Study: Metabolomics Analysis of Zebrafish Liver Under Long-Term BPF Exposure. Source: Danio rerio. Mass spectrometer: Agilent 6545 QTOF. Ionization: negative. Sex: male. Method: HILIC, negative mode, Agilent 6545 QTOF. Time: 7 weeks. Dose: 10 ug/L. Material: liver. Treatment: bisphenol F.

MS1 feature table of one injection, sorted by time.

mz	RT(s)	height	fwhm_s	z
183.0	1080	2.7e2	7	-
957.0	1094	2.9e2	20	-
95.0	1105	2.9e2	19	-
183.0	1119	2.8e2	13	-
129.0	1140	2.6e2	8	-
91.0	1148	2.3e2	11	-
957.0	1161	2.3e2	12	-
495.0	1185	2.8e2	6	-
265.0	1185	2.5e2	23	-
129.0	1199	2.7e2	10	-
415.0	1205	2.7e2	12	-
183.0	1260	2.5e2	6	-
129.0	1267	2.8e2	16	-
957.0	1294	2.7e2	6	-
265.0	1300	2.4e2	10	-
129.0	1302	2.7e2	10	-
155.0	1316	2.6e2	7	-
129.0	1318	2.7e2	13	-
957.0	1320	2.4e2	9	-
91.0	1360	2.5e2	7	-
95.0	1373	2.9e2	9	-
246.0	1373	2.8e2	13	-
155.0	1379	2.6e2	6	-
325.0	1402	2.9e2	11	-
129.0	1402	2.9e2	15	-
491.0	1402	2.8e2	14	-
957.0	1403	2.6e2	10	-
